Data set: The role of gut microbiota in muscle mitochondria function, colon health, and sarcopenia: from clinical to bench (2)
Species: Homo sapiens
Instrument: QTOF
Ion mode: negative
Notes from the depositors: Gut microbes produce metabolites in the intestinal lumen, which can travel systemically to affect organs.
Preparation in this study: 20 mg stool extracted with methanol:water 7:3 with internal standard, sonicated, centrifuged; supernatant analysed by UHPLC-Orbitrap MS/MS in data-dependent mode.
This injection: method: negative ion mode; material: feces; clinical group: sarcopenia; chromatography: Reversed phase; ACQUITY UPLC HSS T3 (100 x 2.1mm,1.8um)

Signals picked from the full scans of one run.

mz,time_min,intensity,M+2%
368.884,2.96,6.5e2,-
305.068,2.96,4.0e2,-
363.941,2.96,3.2e2,-
514.892,2.96,2.9e2,-
287.095,2.96,8.9e2,-
383.090,2.96,3.3e2,-
279.859,2.97,4.8e2,-
412.123,2.97,3.8e2,-
119.018,2.98,1.1e3,-
201.077,2.98,1.0e3,-
349.130,2.98,6.8e2,-
236.093,2.98,5.2e2,-
100.077,2.98,5.1e2,-
137.061,2.98,3.7e2,-
243.171,3.00,1.5e3,-
301.108,3.00,3.6e2,-
279.090,3.00,3.0e2,-
167.071,3.00,7.2e2,-
166.865,3.00,2.9e2,-
154.063,3.01,5.1e2,-
385.109,3.01,3.2e2,-
403.934,3.02,4.4e2,-
410.108,3.02,3.5e2,-
214.880,3.02,2.6e2,-
514.892,3.02,2.6e2,-
281.249,3.02,2.5e2,-
347.917,3.03,8.8e2,-
367.171,3.03,6.0e2,-
265.084,3.03,4.9e2,-
405.931,3.03,3.1e2,-
182.075,3.04,1.7e3,-
203.092,3.04,1.4e3,-
268.059,3.04,1.0e3,-
303.032,3.04,6.5e2,-
82.071,3.04,6.2e2,-
241.041,3.04,5.7e2,-
345.098,3.04,4.9e2,-
327.955,3.04,4.7e2,-
389.155,3.04,4.3e2,-
344.181,3.04,3.7e2,-
341.071,3.04,3.3e2,-
347.113,3.05,9.6e2,-
343.889,3.05,4.3e2,-
226.035,3.05,4.1e2,-
955.969,3.05,2.7e2,-
181.050,3.05,1.7e3,-
255.124,3.05,6.2e2,-
137.061,3.05,4.2e2,-
379.103,3.05,3.8e2,-
193.816,3.06,2.7e2,-
217.850,3.07,2.9e2,-
363.119,3.08,5.4e2,-
115.077,3.08,3.7e2,-
259.118,3.08,3.6e2,-
197.903,3.08,3.4e2,-
232.975,3.08,3.0e2,-
97.066,3.09,5.2e2,-
245.035,3.09,5.0e2,-
214.880,3.10,2.8e2,-
231.088,3.10,4.9e2,-
462.017,3.10,3.7e2,-
313.878,3.11,9.2e2,-
311.881,3.11,9.0e2,-
107.051,3.11,8.4e2,-
277.156,3.11,4.2e2,-
109.030,3.12,8.9e2,-
397.186,3.12,7.3e2,-
198.907,3.12,2.6e2,-
131.071,3.13,8.3e2,-
410.109,3.13,6.0e2,-
981.016,3.14,4.2e2,-
217.850,3.14,3.2e2,-
983.989,3.14,2.5e2,-
506.122,3.15,4.6e2,-
184.883,3.15,3.5e2,-
269.913,3.15,3.0e2,-
176.837,3.15,9.6e2,-
111.082,3.15,4.2e2,-
145.863,3.15,3.6e2,-
411.108,3.16,6.3e2,-
777.198,3.17,6.0e2,-
804.219,3.17,4.9e2,-
433.114,3.17,4.5e2,-
255.088,3.17,4.1e2,-
741.222,3.17,4.1e2,-
541.297,3.18,5.0e2,-
172.098,3.19,1.6e3,-
283.081,3.19,3.6e2,-
513.175,3.19,2.9e2,-
220.061,3.20,6.8e2,-
185.083,3.20,3.2e2,-
431.086,3.20,1.2e3,-
528.933,3.20,1.0e3,-
453.068,3.20,8.8e2,-
488.041,3.20,6.0e2,-
466.059,3.20,5.4e2,-
92.051,3.20,5.3e2,-
492.956,3.20,4.0e2,-
331.118,3.21,1.2e3,-
530.929,3.21,9.6e2,-
426.050,3.21,5.2e2,-
394.114,3.22,8.4e2,-
367.095,3.22,7.3e2,-
401.240,3.22,7.1e2,-
391.137,3.22,4.7e2,-
287.100,3.23,7.0e2,-
289.111,3.23,5.7e2,-
315.088,3.23,4.1e2,-
384.934,3.23,3.6e2,-
514.891,3.23,2.3e2,-
281.106,3.24,1.1e3,-
391.097,3.24,5.0e2,-
450.006,3.25,1.2e3,-
231.069,3.25,1.1e3,-
441.121,3.25,9.9e2,-
571.348,3.25,6.5e2,-
405.119,3.25,6.2e2,-
343.129,3.25,6.0e2,-
370.148,3.25,4.9e2,-
367.173,3.25,5.9e2,-
305.070,3.26,1.3e3,-
983.990,3.26,2.7e2,-
469.185,3.27,4.4e2,-
232.975,3.27,2.7e2,-
243.081,3.28,8.6e2,-
610.230,3.28,3.9e2,-
357.214,3.28,3.6e2,-
137.061,3.29,1.4e3,-
135.046,3.29,7.1e2,-
197.903,3.29,3.7e2,-
217.850,3.29,3.4e2,-
330.203,3.30,4.6e2,-
217.108,3.30,1.2e3,-
177.845,3.30,6.9e2,-
203.886,3.31,4.3e2,-
199.097,3.32,4.7e2,-
158.847,3.33,5.0e2,-
220.846,3.33,3.8e2,-
261.134,3.33,3.2e2,-
198.907,3.33,3.1e2,-
233.086,3.34,1.2e3,-
291.988,3.34,3.0e2,-
289.112,3.34,2.8e2,-
159.066,3.35,1.7e3,-
227.129,3.35,5.5e2,-
115.077,3.35,5.2e2,-
436.220,3.35,4.1e2,-
222.077,3.35,3.4e2,-
225.076,3.35,3.1e2,-
277.129,3.35,6.6e2,-
307.085,3.35,5.1e2,-
315.875,3.35,3.9e2,-
311.881,3.36,1.4e3,-
313.878,3.36,1.3e3,-
353.116,3.36,1.2e3,46
139.040,3.36,1.2e3,-
121.029,3.36,1.0e3,-
469.185,3.36,7.8e2,-
93.035,3.36,7.3e2,-
377.159,3.36,7.0e2,-
315.123,3.36,5.8e2,-
152.036,3.36,4.9e2,-
97.961,3.36,3.4e2,-
514.892,3.36,2.9e2,-
380.134,3.37,1.6e3,-
467.110,3.37,9.1e2,-
257.128,3.37,7.0e2,-
277.155,3.37,6.4e2,-
253.108,3.37,5.5e2,-
479.977,3.37,4.7e2,-
351.100,3.37,3.9e2,-
151.040,3.37,3.9e2,-
442.003,3.37,3.3e2,-
477.979,3.38,6.4e2,-
133.066,3.38,5.6e2,-
466.059,3.39,1.4e3,-
737.189,3.39,1.1e3,-
156.012,3.39,9.4e2,-
221.046,3.39,9.0e2,-
92.051,3.39,8.3e2,-
488.040,3.39,6.5e2,-
426.049,3.39,6.3e2,-
492.956,3.39,5.9e2,-
532.927,3.39,5.2e2,-
494.954,3.39,4.9e2,-
136.041,3.39,4.8e2,-
172.098,3.39,3.6e2,-
450.094,3.39,3.6e2,-
453.069,3.40,1.4e3,-
528.932,3.40,1.4e3,-
530.930,3.40,1.2e3,-
362.144,3.40,1.2e3,-
458.002,3.40,1.1e3,-
430.983,3.40,6.1e2,-
335.125,3.40,4.9e2,-
249.087,3.40,4.0e2,-
209.082,3.40,3.5e2,-
510.997,3.40,2.9e2,-
459.997,3.40,1.2e3,-
432.980,3.40,5.6e2,-
